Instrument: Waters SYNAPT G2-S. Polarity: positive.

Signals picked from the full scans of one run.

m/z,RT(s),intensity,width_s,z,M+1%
709.539,24,2.7e3,15,-,-
371.255,24,2.5e3,8,-,-
310.309,24,2.5e3,11,-,-
748.834,24,2.4e3,7,-,-
186.975,24,2.1e3,6,-,-
794.750,24,1.9e3,6,-,-
371.302,24,1.9e3,7,-,-
366.371,24,1.8e3,8,-,-
154.975,24,1.8e3,13,-,-
352.318,24,1.7e3,5,-,-
268.263,24,1.7e3,18,-,-
339.196,24,1.7e3,8,-,-
546.396,24,1.4e3,6,-,-
440.892,24,1.4e3,5,-,-
376.927,25,5.8e3,11,-,-
378.925,25,3.0e3,10,-,-
127.979,25,1.8e3,4,-,-
415.271,25,1.6e3,9,-,-
832.723,25,1.6e3,7,-,-
251.236,25,1.5e3,18,-,-
319.297,25,1.3e3,7,-,-
607.386,26,3.6e3,14,1,46
196.001,26,3.1e3,12,-,-
503.145,26,1.9e3,25,-,-
165.991,26,1.6e3,12,-,-
696.645,26,1.4e3,17,-,-
88.014,26,1.2e3,18,-,-
663.449,27,1.6e4,14,1,46
675.508,27,1.8e3,7,-,-
152.979,27,1.4e3,12,-,-
355.282,27,1.3e3,17,-,-
386.397,27,1.2e3,25,-,-
701.404,28,7.1e3,11,1,44
589.474,28,1.7e3,8,-,-
605.448,28,1.6e3,9,-,-
339.287,28,1.4e3,28,-,-
458.268,29,2.1e3,15,-,-
550.487,29,1.4e3,16,-,-
615.491,29,1.3e3,28,-,-
381.248,29,1.2e3,9,-,-
603.491,29,1.2e3,20,-,-
151.007,29,1.1e3,10,-,-
241.177,29,1.1e3,25,-,-
231.210,29,1.1e3,10,-,-
275.163,29,9.0e2,6,-,-
647.454,31,4.6e3,23,1,48
114.965,31,1.2e3,20,-,-
319.191,31,1.2e3,24,-,-
760.456,31,9.5e2,6,-,-
221.153,31,9.0e2,8,-,-
483.366,32,2.1e3,31,-,-
565.344,32,1.4e3,13,-,-
519.139,32,1.1e3,25,-,-
677.473,32,1.1e3,9,-,-
485.299,33,1.3e3,24,-,-
569.375,33,9.9e2,8,-,-
186.185,33,9.9e2,15,-,-
803.648,33,9.4e2,6,-,-
455.335,33,9.2e2,16,-,-
309.204,34,2.5e3,15,-,-
379.159,34,1.1e3,13,-,-
284.330,34,9.9e2,16,-,-
154.907,34,9.2e2,13,-,-
576.502,34,7.8e2,6,-,-
437.197,35,1.7e3,10,-,-
437.261,35,1.5e3,11,-,-
383.241,35,1.4e3,13,-,-
731.572,35,1.3e3,22,-,-
249.182,35,1.0e3,16,-,-
421.188,35,1.0e3,14,-,-
481.287,36,1.1e3,10,-,-
220.860,36,1.1e3,20,-,-
393.202,37,1.1e3,11,-,-
396.169,37,1.0e3,16,-,-
701.524,37,9.9e2,8,-,-
191.179,37,9.3e2,11,-,-
431.347,38,1.2e3,14,-,-
704.546,38,1.1e3,9,-,-
472.289,38,9.6e2,8,-,-
349.271,40,9.4e2,12,-,-
551.322,41,2.0e3,9,-,-
535.330,41,1.3e3,25,-,-
633.482,41,1.1e3,9,-,-
706.581,41,1.1e3,23,-,-
610.573,41,1.1e3,15,-,-
143.039,41,9.5e2,9,-,-
661.462,42,1.1e3,6,-,-
231.209,42,9.4e2,8,-,-
607.357,43,1.1e3,7,-,-
721.548,43,1.0e3,10,-,-
299.257,43,8.9e2,17,-,-
649.470,43,7.7e2,10,-,-
747.546,44,1.2e3,16,-,-
707.440,44,9.7e2,7,-,-
461.395,44,8.8e2,8,-,-
595.171,44,8.7e2,9,-,-
429.294,46,1.3e3,4,-,-
817.660,46,1.1e3,6,-,-
221.153,46,1.0e3,11,-,-
507.511,46,8.3e2,8,-,-
661.496,47,1.4e3,20,-,-
578.519,47,1.0e3,7,-,-
314.341,47,9.1e2,9,-,-
107.086,47,8.6e2,10,-,-
371.160,47,7.9e2,8,-,-
431.347,48,1.3e3,9,-,-
399.239,48,1.3e3,19,-,-
66.019,48,9.9e2,25,-,-
844.680,48,9.8e2,12,-,-
731.515,48,9.0e2,7,-,-
236.161,50,1.0e3,12,-,-
423.228,50,8.8e2,6,-,-
391.315,51,9.1e2,11,-,-
663.456,53,1.2e3,11,-,-
